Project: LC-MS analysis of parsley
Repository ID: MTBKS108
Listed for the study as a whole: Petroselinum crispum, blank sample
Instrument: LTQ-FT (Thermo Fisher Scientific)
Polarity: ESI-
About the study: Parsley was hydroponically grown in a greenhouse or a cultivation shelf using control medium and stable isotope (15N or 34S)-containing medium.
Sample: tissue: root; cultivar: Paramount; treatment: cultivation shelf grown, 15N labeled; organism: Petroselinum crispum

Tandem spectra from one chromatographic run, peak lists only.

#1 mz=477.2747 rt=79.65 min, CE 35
279.2786[100%]

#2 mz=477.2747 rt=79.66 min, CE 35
279.2669[100%]
280.3007[19%]

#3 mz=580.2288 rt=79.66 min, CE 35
203.8903[19%]
238.0797[14%]
323.1537[12%]
336.1157[10%]
355.4231[9%]
387.1133[20%]
399.8285[43%]
404.0402[7%]
416.1457[11%]
417.3989[38%]
421.4602[38%]
431.2757[29%]
484.4287[65%]
488.5782[50%]
506.0833[15%]
516.3411[24%]
518.2722[9%]
532.5842[16%]
533.7341[45%]
534.6644[100%]
536.6701[41%]
541.7353[31%]
542.5915[5%]
544.3693[19%]
547.3767[91%]
560.9822[14%]
561.6833[14%]
563.0246[20%]

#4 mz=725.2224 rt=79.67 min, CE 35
517.2679[9%]
531.2781[100%]
549.2963[6%]
678.3543[2%]

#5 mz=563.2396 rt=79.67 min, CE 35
269.0782[100%]
311.1930[4%]
391.2592[3%]
399.4067[4%]
401.9545[2%]
413.1432[3%]
417.3658[4%]
431.1637[23%]
443.2631[10%]
477.1052[3%]
479.1478[3%]
489.3396[2%]
503.3150[4%]
517.2305[63%]
519.0397[2%]
541.2879[2%]
545.1193[3%]

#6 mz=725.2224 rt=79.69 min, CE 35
517.2311[6%]
531.2574[100%]
549.2787[5%]

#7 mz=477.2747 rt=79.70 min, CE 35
279.2727[100%]
280.2834[19%]

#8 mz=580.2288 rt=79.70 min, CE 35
203.9219[4%]
255.1635[12%]
269.0390[16%]
323.2593[5%]
330.9643[5%]
398.4398[69%]
399.3098[96%]
409.3221[9%]
417.8340[17%]
430.1322[14%]
449.2851[4%]
471.5209[11%]
477.2935[50%]
478.3686[7%]
484.2432[30%]
495.3041[6%]
517.2455[100%]
521.2918[24%]
523.1728[20%]
530.4411[14%]
533.2104[18%]
535.2239[24%]
536.4439[16%]
537.2339[10%]
538.6346[18%]
548.0823[5%]
551.4407[29%]
553.3567[23%]
561.8555[65%]
562.4919[37%]
563.3580[18%]

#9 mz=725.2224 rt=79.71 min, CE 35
517.3224[9%]
518.2877[3%]
531.2343[100%]
532.3106[38%]
549.3167[5%]
553.4438[2%]

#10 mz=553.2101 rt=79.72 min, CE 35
371.3043[3%]
373.4331[4%]
399.3552[100%]
417.3503[15%]
499.2187[4%]
517.1817[52%]

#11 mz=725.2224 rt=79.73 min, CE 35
487.4558[2%]
517.3159[8%]
531.2526[100%]
549.2418[6%]

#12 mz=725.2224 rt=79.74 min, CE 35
517.3185[8%]
518.2906[2%]
531.2827[100%]
532.3943[36%]
549.2671[6%]

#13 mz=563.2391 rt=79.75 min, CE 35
269.0688[92%]
270.1448[5%]
311.1392[2%]
399.2772[16%]
401.0782[4%]
413.4232[4%]
417.1738[5%]
431.2334[14%]
443.3362[5%]
489.3247[5%]
498.8426[3%]
503.4538[6%]
517.1862[100%]
543.1311[2%]

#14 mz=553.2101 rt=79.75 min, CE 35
399.3578[100%]
417.2888[17%]
471.2922[3%]
477.0928[2%]
517.1387[52%]

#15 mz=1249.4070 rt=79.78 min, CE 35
367.3051[3%]
461.2910[4%]
487.1366[3%]
503.2511[7%]
591.4080[2%]
625.1765[23%]
679.2932[2%]
757.4420[3%]
768.1599[2%]
773.1559[4%]
799.2471[3%]
817.2858[6%]
903.3315[5%]
919.3674[5%]
923.3378[2%]
937.2465[51%]
937.8801[4%]
959.4540[3%]
965.2711[10%]
973.2539[2%]
990.7153[9%]
991.4232[4%]
1057.5896[3%]
1066.1431[4%]
1070.6071[6%]
1078.6410[3%]
1083.4570[2%]
1085.1028[27%]
1097.4160[6%]
1100.3146[7%]
1110.3790[27%]
1111.5034[48%]
1129.3201[100%]
1177.2439[3%]
1181.3628[3%]
1205.3949[2%]

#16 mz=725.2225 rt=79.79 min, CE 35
369.1916[3%]
517.2298[8%]
518.2989[4%]
531.2880[100%]
532.3794[35%]
549.2729[5%]

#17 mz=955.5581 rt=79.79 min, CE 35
476.9561[11%]
489.1472[6%]
490.1360[5%]
522.3218[2%]
563.1579[12%]
564.5059[9%]
625.4435[41%]
627.3952[4%]
655.0962[4%]
675.2137[2%]
703.3799[7%]
713.4418[4%]
747.1367[9%]
763.5004[7%]
789.2868[6%]
790.2728[2%]
791.3519[33%]
802.9211[10%]
803.6641[12%]
807.0501[14%]
815.2513[21%]
816.1312[13%]
817.4025[96%]
824.3491[11%]
833.5547[21%]
834.3290[36%]
835.3953[100%]
909.0880[3%]
911.4019[32%]
919.3450[8%]
937.3592[11%]

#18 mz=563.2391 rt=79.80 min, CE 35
269.1390[100%]
311.2146[3%]
371.1595[2%]
399.3250[8%]
413.3054[2%]
417.3257[9%]
431.1502[20%]
443.2079[8%]
473.4319[2%]
477.8000[3%]
489.1024[2%]
503.3611[5%]
517.1382[80%]
543.2475[3%]
545.3218[5%]

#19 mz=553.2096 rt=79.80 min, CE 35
373.3291[2%]
399.3307[100%]
417.2694[24%]
499.1641[2%]
517.1581[53%]

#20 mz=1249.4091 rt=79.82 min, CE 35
503.2804[5%]
581.5485[3%]
587.3495[6%]
625.3562[26%]
639.6368[4%]
745.5145[5%]
748.3431[4%]
773.1572[9%]
787.3887[5%]
799.4959[3%]
815.3463[6%]
817.1385[16%]
928.3126[4%]
935.3020[4%]
937.4082[59%]
962.1256[3%]
964.8489[7%]
965.5070[6%]
986.8749[4%]
991.3923[22%]
1056.6046[5%]
1057.3939[8%]
1067.0742[4%]
1083.1870[4%]
1084.3895[20%]
1085.4324[25%]
1093.4065[8%]
1099.1223[4%]
1100.4708[11%]
1109.7230[7%]
1110.4647[28%]
1111.4374[49%]
1129.4170[100%]
1151.2749[3%]
1167.4664[4%]
1188.5312[7%]

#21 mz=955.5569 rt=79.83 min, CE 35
437.2884[3%]
491.7034[6%]
503.8755[6%]
557.4067[3%]
561.3526[3%]
603.7105[2%]
625.3982[7%]
669.6365[4%]
683.5921[3%]
715.3661[5%]
763.3566[4%]
790.3611[8%]
791.4003[16%]
803.8244[3%]
804.4928[4%]
815.0651[10%]
816.6038[26%]
817.4068[76%]
828.2695[2%]
834.1082[22%]
835.1732[100%]
837.1000[2%]
839.6711[3%]
886.0626[9%]
895.0596[9%]
911.2488[2%]
937.4007[4%]
938.1191[3%]

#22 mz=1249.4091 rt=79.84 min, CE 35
625.2277[3%]
937.3712[4%]
938.4066[2%]
1085.2407[3%]
1111.4089[100%]
1129.2928[7%]
1130.3695[3%]

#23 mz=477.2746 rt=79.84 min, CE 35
279.2939[34%]
280.3107[100%]
281.2553[14%]

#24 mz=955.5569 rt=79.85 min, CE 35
296.2446[5%]
309.2824[25%]
435.3625[9%]
485.2637[4%]
493.4993[5%]
505.4610[2%]
538.3434[5%]
552.5004[8%]
553.1991[3%]
625.8864[26%]
626.5328[7%]
642.9360[3%]
646.7379[5%]
680.7073[5%]
698.1622[5%]
761.6027[3%]
762.6374[5%]
773.5737[3%]
791.4485[5%]
792.4206[26%]
816.2090[5%]
817.3294[21%]
818.2839[37%]
825.9257[10%]
835.3618[29%]
836.2137[100%]
850.1656[6%]
860.5281[21%]
862.3097[6%]
895.6771[2%]
912.5497[11%]
928.2499[4%]
938.6049[9%]
948.2571[11%]

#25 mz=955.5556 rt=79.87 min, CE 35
361.2302[3%]
477.4586[5%]
486.2806[2%]
504.2412[4%]
546.5466[3%]
601.0384[3%]
625.3130[11%]
641.0914[2%]
653.4238[2%]
685.7123[2%]
696.4039[3%]
773.4479[2%]
789.5042[11%]
790.3412[10%]
791.4827[20%]
816.2274[17%]
817.3153[92%]
817.9778[5%]
833.3872[14%]
834.4913[51%]
835.3137[100%]
878.9988[10%]
886.0583[5%]
910.6052[5%]
911.5306[12%]
937.6432[6%]

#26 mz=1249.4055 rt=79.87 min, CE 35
475.2870[4%]
503.2057[10%]
609.6960[8%]
625.3933[20%]
761.5426[4%]
787.2704[10%]
795.5231[5%]
799.4869[9%]
801.2207[9%]
815.4935[13%]
817.4125[7%]
919.4060[9%]
937.3523[44%]
946.1653[14%]
962.5645[7%]
986.8579[12%]
989.4174[5%]
990.7837[8%]
991.4344[5%]
1056.5555[7%]
1057.4943[7%]
1069.3284[6%]
1071.4070[4%]
1078.3846[7%]
1084.3480[52%]
1085.3550[29%]
1100.5500[55%]
1101.4779[19%]
1109.1021[6%]
1110.4194[76%]
1111.5510[91%]
1119.0432[4%]
1129.1882[100%]
1167.6190[4%]
1204.5580[26%]
1230.8330[5%]

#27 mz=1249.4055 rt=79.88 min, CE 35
937.3496[2%]
1111.3528[100%]
1129.2996[2%]

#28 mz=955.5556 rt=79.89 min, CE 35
277.7925[4%]
313.3326[4%]
333.6924[10%]
412.3095[5%]
438.4150[13%]
477.4505[26%]
500.4075[5%]
506.4224[5%]
566.2925[5%]
598.1885[9%]
611.4704[11%]
625.4485[14%]
626.3472[20%]
630.9999[3%]
669.0925[7%]
679.8745[3%]
790.4112[5%]
791.6581[18%]
792.4282[26%]
809.1687[8%]
817.4921[37%]
818.4854[43%]
828.6640[3%]
834.2629[32%]
835.2579[27%]
836.2364[100%]
858.4308[4%]
860.4436[41%]
868.5136[4%]
872.0623[9%]
894.6060[4%]
895.9492[11%]
909.2658[5%]
912.4937[2%]
924.0661[8%]
938.5970[8%]

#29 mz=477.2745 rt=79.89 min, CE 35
279.3026[34%]
280.2939[100%]

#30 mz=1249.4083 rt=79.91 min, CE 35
937.1702[2%]
1111.3530[100%]
1129.2075[2%]

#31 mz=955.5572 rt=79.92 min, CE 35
279.1578[5%]
477.4805[8%]
553.3243[4%]
626.1074[9%]
749.5784[4%]
774.3868[3%]
792.6827[9%]
816.4247[3%]
818.3759[19%]
833.8837[3%]
836.1285[100%]
860.5821[13%]
886.9630[3%]
912.8422[8%]
938.2935[5%]

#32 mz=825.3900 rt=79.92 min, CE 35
257.0572[64%]
275.2982[42%]
280.9585[11%]
290.9426[8%]
305.1140[13%]
309.0029[10%]
353.2222[9%]
385.3498[19%]
419.4279[12%]
432.2073[12%]
447.4535[12%]
481.2139[9%]
485.3959[10%]
503.4869[66%]
515.0355[8%]
521.4338[17%]
533.3576[15%]
549.3876[30%]
567.5612[15%]
575.2643[11%]
581.2850[15%]
583.3790[19%]
587.8853[13%]
625.5512[11%]
633.4432[8%]
655.6196[18%]
703.3817[14%]
705.6095[16%]
719.8270[12%]
761.5905[20%]
779.1851[36%]
781.1022[15%]
789.0289[27%]
797.4603[16%]
802.7232[34%]
807.3382[100%]

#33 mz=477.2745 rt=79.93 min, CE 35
279.3127[38%]
280.2583[100%]
281.3510[14%]

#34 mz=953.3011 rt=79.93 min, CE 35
787.2724[2%]
789.3978[23%]
814.8094[3%]
815.4615[24%]
833.1758[100%]

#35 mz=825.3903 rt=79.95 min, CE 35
255.0948[16%]
257.1544[25%]
275.1949[35%]
309.2670[11%]
363.3426[7%]
364.9778[15%]
417.4421[8%]
443.3627[6%]
469.1749[7%]
477.5322[13%]
491.7896[7%]
494.3527[13%]
503.5688[26%]
517.6979[6%]
521.5615[16%]
529.6851[7%]
533.3273[12%]
535.3235[6%]
549.4028[29%]
550.6687[8%]
570.5465[9%]
631.3901[7%]
633.6303[7%]
635.4260[7%]
641.3787[14%]
673.6884[10%]
687.6262[7%]
695.6105[7%]
735.5297[6%]
761.3546[12%]
779.6261[26%]
780.3519[12%]
781.2203[19%]
788.9330[13%]
807.5073[100%]
810.3809[7%]

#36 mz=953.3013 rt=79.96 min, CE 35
787.3997[4%]
789.3923[23%]
815.2955[29%]
833.2145[100%]

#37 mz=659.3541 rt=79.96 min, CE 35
217.1888[7%]
250.9427[4%]
265.1328[8%]
285.3358[28%]
305.1779[13%]
349.0143[8%]
357.1212[28%]
385.3609[8%]
401.2159[5%]
443.4110[26%]
477.3052[15%]
479.4058[6%]
553.3696[17%]
575.1809[16%]
581.8206[9%]
583.2961[6%]
591.4684[7%]
595.1740[14%]
601.3106[18%]
613.3798[36%]
615.1251[57%]
621.4656[27%]
623.7192[12%]
641.1754[100%]

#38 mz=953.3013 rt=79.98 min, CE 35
788.3242[5%]
789.4532[14%]
790.4056[19%]
815.2952[11%]
816.2964[17%]
833.1436[51%]
834.2075[100%]
910.4744[4%]

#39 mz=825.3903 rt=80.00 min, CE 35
257.1844[55%]
274.9783[30%]
290.2065[9%]
291.0928[9%]
307.0763[14%]
309.1509[17%]
426.4047[10%]
449.3533[10%]
483.2338[9%]
494.2192[12%]
503.5026[36%]
515.4553[30%]
521.5381[26%]
549.3412[9%]
555.4900[9%]
583.4562[12%]
592.2425[14%]
605.2894[11%]
621.6509[11%]
639.7744[9%]
643.3195[13%]
649.3904[19%]
673.3715[22%]
685.1757[14%]
695.3453[31%]
761.5573[12%]
762.4394[9%]
763.6097[12%]
778.4296[11%]
779.6274[37%]
781.6757[13%]
787.6207[17%]
789.7819[12%]
791.8531[11%]
806.5039[10%]
807.4911[100%]

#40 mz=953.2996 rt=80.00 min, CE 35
787.4202[2%]
789.3924[21%]
815.2313[20%]
833.2628[100%]
909.3830[3%]
